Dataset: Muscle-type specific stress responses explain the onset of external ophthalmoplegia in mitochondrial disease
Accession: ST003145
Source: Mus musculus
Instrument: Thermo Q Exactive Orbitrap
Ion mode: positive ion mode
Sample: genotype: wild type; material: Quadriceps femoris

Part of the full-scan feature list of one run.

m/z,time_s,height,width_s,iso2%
163.133,132,8.1e6,10,7
244.191,133,9.8e6,9,-
290.269,133,8.3e6,15,-
226.180,133,5.6e6,8,-
135.080,133,5.6e6,19,-
274.201,133,4.9e6,12,-
266.173,133,3.5e6,8,-
201.127,133,2.8e6,13,-
207.138,134,8.8e6,13,-
128.953,137,2.6e7,6,-
388.254,137,3.6e6,10,-
171.149,137,2.8e6,12,-
167.118,138,3.0e7,5,-
174.149,138,2.7e7,6,-
156.138,139,8.7e6,5,-
344.228,139,6.2e6,9,-
193.144,139,4.8e6,9,-
172.133,139,4.2e6,13,-
262.238,140,3.3e7,12,1
166.123,140,5.9e6,12,49
128.953,142,3.0e7,6,-
156.138,142,2.0e7,5,-
300.202,142,1.7e7,7,-
62.982,142,8.8e6,34,-
283.175,142,6.6e6,7,-
135.102,142,3.1e6,8,-
302.196,144,6.2e7,8,2
216.196,145,1.2e7,10,-
246.243,145,1.2e7,16,-
402.233,145,2.9e6,6,-
234.206,146,2.0e8,7,1
239.149,146,4.6e7,5,1
256.175,146,3.6e7,5,-
261.131,146,8.7e6,6,-
176.074,146,7.5e6,7,6
192.160,147,1.2e8,6,-
195.123,147,9.4e7,6,1
142.123,147,2.0e7,7,-
232.191,147,7.9e6,6,19
314.181,147,4.6e6,6,-
358.207,147,4.0e6,5,-
288.217,147,2.8e6,6,-
138.091,147,2.7e6,8,-
233.150,148,2.9e7,6,-
266.152,148,1.6e7,6,-
217.105,148,1.5e7,5,-
212.149,148,1.1e7,6,4
260.186,148,8.2e6,6,-
162.058,148,7.1e6,5,-
229.155,148,4.4e6,5,-
128.107,148,3.3e6,19,-
270.155,148,2.9e6,6,-
204.123,148,2.7e6,6,-
227.175,149,6.2e6,9,-
186.058,149,5.5e6,9,-
114.091,151,4.9e6,8,-
100.076,151,3.0e6,21,-
74.096,152,3.3e6,29,-
151.097,153,4.7e6,16,-
128.954,154,4.4e7,7,-
212.095,154,6.2e6,41,-
171.113,154,3.3e6,41,-
218.212,156,6.3e7,42,1
64.016,158,9.7e6,16,-
184.170,160,2.7e6,19,-
181.026,163,3.8e7,18,1
198.053,163,2.3e7,16,1
222.053,163,1.2e7,16,1
226.084,163,3.0e6,15,-
128.954,165,5.7e7,13,-
62.982,165,1.6e7,12,-
168.946,165,1.1e7,80,1
64.016,165,1.1e7,8,-
74.096,165,5.6e6,21,-
83.060,165,5.5e6,8,-
118.086,165,5.3e6,47,-
106.972,165,2.8e6,60,-
64.016,167,8.0e6,9,-
234.918,169,7.5e6,70,-
220.118,172,5.0e6,13,1
232.154,172,4.7e6,13,-
128.954,173,5.1e7,15,-
62.982,173,1.2e7,11,-
83.060,173,4.6e6,6,-
62.982,178,1.1e7,6,-
274.910,179,4.7e6,68,-
64.016,181,7.6e6,11,-
62.982,183,1.0e7,5,-
64.016,185,6.9e6,6,-
123.055,186,1.3e8,13,-
62.982,187,1.2e7,14,-
74.096,187,3.6e6,5,-
128.954,188,4.4e7,6,-
124.059,189,7.8e6,9,-
83.060,192,5.5e6,19,-
74.096,192,4.0e6,7,-
128.954,196,4.3e7,19,-
83.060,197,4.4e6,8,-
62.982,199,7.9e6,6,-
64.016,199,6.2e6,18,-
74.096,200,3.0e6,14,-
62.982,206,8.2e6,8,-
123.055,208,1.5e8,25,-
83.060,209,5.0e6,13,-
123.055,215,1.4e8,6,-
83.060,217,6.6e6,16,-
246.206,217,3.6e6,14,-
203.177,219,4.4e6,7,-
82.053,219,3.5e6,33,-
202.180,220,1.4e9,6,-
69.045,220,2.0e7,5,-
64.016,220,8.5e6,17,-
467.325,220,6.3e6,3,-
260.186,220,6.3e6,6,-
229.155,220,4.9e6,5,-
102.091,220,4.1e6,5,-
298.097,220,3.6e6,6,-
314.181,220,3.4e6,5,-
186.059,220,3.3e6,6,-
123.055,221,4.4e8,5,-
124.059,221,3.2e7,6,-
266.152,221,1.4e7,6,-
270.155,221,2.9e6,6,-
148.097,222,3.2e7,6,-
130.086,222,3.0e7,7,-
62.982,222,8.9e6,8,-
128.954,223,5.2e7,5,-
168.946,223,1.1e7,73,-
69.045,224,3.2e8,6,-
234.918,224,6.3e6,73,-
139.050,224,3.7e6,5,-
209.102,224,2.7e6,7,-
128.954,226,4.1e7,11,-
62.982,226,1.0e7,7,-
246.170,226,5.7e6,9,-
153.066,226,2.6e6,9,-
118.086,227,3.7e6,29,-
250.094,227,3.4e6,7,-
274.910,228,3.8e6,39,-
83.060,230,4.2e6,12,-
134.081,231,1.6e7,8,1
156.063,231,2.9e6,8,-
128.954,237,3.8e7,13,-
62.982,237,9.2e6,7,-
251.160,242,1.3e7,14,1
240.102,247,3.2e6,14,-
232.154,248,4.2e7,14,-
138.128,250,4.3e6,11,-
62.982,251,9.3e6,14,-
64.016,251,6.9e6,13,-
150.113,257,3.5e6,21,-
220.118,258,3.1e7,16,-
128.953,258,3.1e7,8,-
242.100,258,8.8e6,16,1
138.128,258,6.3e6,9,-
62.982,261,8.8e6,28,-
128.954,268,2.7e7,8,-
144.138,268,1.2e7,20,-
83.060,268,4.0e6,16,-
64.016,269,5.6e6,9,-
128.954,272,3.0e7,11,-
268.104,275,1.5e7,15,1
164.092,280,3.8e6,21,-
123.055,280,3.7e6,30,-
215.139,282,3.0e6,18,-
128.954,287,2.9e7,36,-
62.982,287,8.4e6,13,-
136.062,290,3.3e7,6,-
64.016,291,6.8e6,20,-
230.248,291,4.1e6,25,-
62.982,296,8.4e6,14,-
136.048,298,3.7e6,5,-
218.139,301,1.7e7,14,1
146.118,301,2.8e6,16,-
83.060,302,3.9e6,6,-
114.066,305,4.5e8,15,-
115.070,305,1.9e7,14,-
115.063,305,4.6e6,15,-
74.096,305,4.6e6,24,-
241.155,305,3.9e6,80,-
82.053,305,3.0e6,44,-
136.048,306,1.7e7,13,-
227.125,309,6.5e7,12,-
158.030,309,7.6e6,13,-
230.152,309,2.8e6,17,-
229.155,311,3.6e8,21,1
158.118,312,5.4e6,17,-
64.016,315,6.5e6,15,-
83.060,317,4.2e6,10,-
250.043,324,3.3e6,18,-
64.016,325,6.2e6,14,-
212.095,326,1.1e7,22,5
210.050,326,4.9e6,19,-
74.096,326,3.4e6,6,-
104.071,326,3.1e6,20,-
166.086,327,1.1e8,18,-
120.081,327,1.6e7,16,1
234.077,329,2.6e6,18,6
202.217,332,1.2e7,23,1
62.982,332,6.0e6,8,-
74.096,332,3.2e6,15,-
242.114,333,1.3e7,27,-
171.113,333,3.3e6,55,-
137.081,336,1.3e7,16,1
289.041,336,3.0e6,15,-
119.070,336,2.8e6,15,-
159.063,337,7.0e6,16,1
303.122,337,2.6e6,15,-
114.066,341,3.5e6,7,-
128.954,346,1.3e7,9,-
144.102,347,5.3e6,6,-
137.046,348,3.3e7,5,-
159.028,348,6.9e6,5,-
62.982,354,5.3e6,45,-
64.016,354,5.2e6,13,-
74.096,354,4.4e6,27,-
104.071,354,3.2e6,21,-
164.092,354,2.9e6,68,-
137.046,355,3.3e8,6,-
159.028,355,3.4e7,7,-
262.165,357,1.6e7,20,2
265.130,357,3.2e6,9,-
175.002,358,4.3e6,17,-
202.992,358,3.5e6,17,-
269.124,359,8.6e6,8,-
181.010,359,8.3e6,15,-
137.046,360,4.0e8,8,-
138.043,360,5.8e6,12,-
144.102,361,3.1e7,17,-
295.066,361,9.6e6,13,-
273.084,361,5.3e6,9,-
159.028,362,4.2e7,10,-
137.050,362,3.1e6,8,-
187.108,362,2.6e6,10,-
61.040,364,2.8e7,3,-
132.102,364,8.7e6,6,-
118.086,364,3.6e6,119,-
76.076,365,3.3e6,16,-
61.040,366,6.2e7,3,-
61.040,367,7.6e7,5,-
121.072,369,1.2e7,6,-
86.096,369,5.3e6,6,-
61.040,371,1.4e8,6,-
102.066,371,2.9e6,8,-
121.072,373,1.4e7,7,-
132.102,376,1.1e8,8,-
86.096,376,1.5e7,8,-
61.041,376,2.9e6,5,-
61.040,379,1.2e8,8,-
102.066,379,3.1e6,8,-
359.104,383,3.9e6,22,-
205.121,387,4.7e6,12,-
204.199,388,3.3e6,6,-
226.105,389,3.3e6,16,-
204.123,390,1.8e9,21,1
85.028,391,7.6e6,16,-
58.065,391,5.8e6,14,-
204.114,393,1.4e7,10,-
204.202,393,3.5e6,13,-
59.073,393,3.2e6,10,-
118.086,394,1.1e7,5,-
205.121,394,5.6e6,13,-
204.046,395,3.5e6,21,-
204.139,395,3.3e6,14,-
128.954,396,5.9e6,45,-
204.200,396,3.0e6,6,-
127.073,404,1.7e7,12,-
83.060,404,6.4e6,86,-
64.016,404,5.0e6,27,-
74.096,404,3.8e6,37,-
104.071,404,3.4e6,9,-
114.066,404,3.4e6,50,-
82.053,404,2.8e6,51,-
132.102,407,8.2e7,7,-
86.096,408,1.5e7,9,-
130.086,408,4.0e6,20,-
137.046,408,2.9e6,6,-
299.171,409,9.3e6,16,-
118.081,409,2.6e6,10,-
132.102,410,9.1e7,12,-
118.091,410,3.5e6,16,-
140.068,411,3.4e6,15,-
59.073,412,3.0e6,14,-
58.065,414,3.8e6,16,-
118.086,415,5.5e8,19,-
119.090,415,3.1e7,17,-
332.164,415,4.5e6,30,-
86.096,416,1.5e7,5,-
118.089,419,7.2e6,13,-
559.151,424,2.8e6,13,7
537.169,425,5.4e6,12,4
137.046,426,3.5e8,13,-
248.149,426,1.4e8,14,1
269.088,426,1.4e8,14,1
150.058,426,9.5e7,14,4
164.092,426,6.5e7,14,-
133.032,426,6.4e7,10,4
307.044,426,4.2e7,22,6
212.095,426,4.0e7,26,4
291.070,426,3.6e7,17,-
174.185,426,3.5e7,24,-
104.053,426,5.4e6,13,-
194.085,426,5.0e6,14,3
151.062,426,4.7e6,13,-
227.114,426,4.2e6,23,-
313.052,426,3.4e6,21,-
138.043,429,2.7e6,8,-
104.071,431,3.3e6,28,-
74.096,431,2.7e6,8,-
74.096,439,2.8e6,7,-
138.055,441,6.2e6,6,-
139.050,441,3.7e6,5,-
104.071,445,3.5e6,5,-
157.061,446,5.6e6,15,1
83.060,446,4.0e6,11,-
123.055,446,2.7e6,75,-
138.055,447,1.6e7,11,-
188.071,447,1.2e7,14,-
228.098,447,9.3e6,13,1
205.097,450,1.9e7,14,1
139.050,450,1.3e7,12,-
201.052,452,4.4e6,12,1
116.107,453,2.5e7,5,-
104.071,454,3.6e6,13,-
224.113,456,4.6e6,21,-
58.065,460,6.3e6,8,-
116.107,461,5.8e7,9,-
58.065,463,7.1e6,18,-
104.071,470,1.3e7,6,-
244.093,471,9.4e6,13,-
282.049,471,5.5e6,13,7
58.065,471,4.5e6,4,-
118.086,472,5.6e6,27,-
83.060,472,3.8e6,15,-
74.096,472,3.0e6,35,-
112.051,472,2.7e6,7,-
72.081,475,2.7e6,5,-
72.081,479,1.5e7,5,-
94.930,479,1.2e7,14,-
160.901,482,6.3e6,64,-
171.113,482,5.2e6,131,-
118.086,484,1.2e8,11,-
72.081,484,2.9e7,9,-
224.113,486,3.2e6,12,-
94.930,487,2.1e7,8,-
130.086,488,9.7e6,11,-
250.051,491,4.8e6,59,8
83.060,491,3.5e6,8,-
273.048,492,5.0e6,12,8
94.930,499,2.2e7,12,-
170.092,501,2.4e7,11,1
160.097,504,1.6e7,14,1
282.120,504,3.3e6,14,-
74.096,504,2.9e6,32,-
116.071,505,1.3e8,5,-
70.065,505,1.4e7,5,-
96.928,505,4.2e6,7,-
299.171,506,5.2e6,12,-
70.065,508,2.3e7,4,-
116.071,511,3.5e8,10,-
70.065,511,2.4e7,9,-
117.074,511,1.8e7,6,-
150.089,511,5.8e6,10,-
176.875,512,1.4e8,61,-
178.873,512,3.0e7,19,-
267.137,512,5.7e6,10,5
117.074,513,1.9e7,6,-
96.928,513,4.9e6,8,-
116.074,514,2.6e6,9,-
229.155,518,1.9e8,14,-
316.786,522,4.2e6,33,-
104.071,522,3.1e6,10,-
118.086,525,4.8e6,16,-
204.123,525,3.8e6,6,-
136.076,525,2.8e6,10,-
182.081,526,2.6e7,10,-
314.787,526,1.1e7,33,-
295.949,526,4.1e6,10,19
165.055,526,3.3e6,9,-
161.092,526,3.1e6,9,-
94.930,527,4.1e7,29,-
96.928,527,5.8e6,30,-
90.091,527,4.4e6,10,-
130.159,527,3.3e6,26,-
162.112,528,9.5e8,5,-
160.133,528,4.3e8,5,-
376.788,531,9.0e6,24,-
276.832,531,8.9e6,34,-
234.840,531,4.1e6,30,-
476.744,531,4.0e6,24,-
338.832,531,3.3e6,33,-
162.112,533,1.7e9,8,1
178.873,533,2.5e7,34,9
232.842,533,1.2e7,31,-
58.065,533,1.1e7,5,-
163.110,533,6.1e6,10,-
161.130,534,3.6e6,9,-
59.073,534,2.8e6,12,-
160.133,535,1.2e9,9,-
112.896,535,4.1e6,5,-
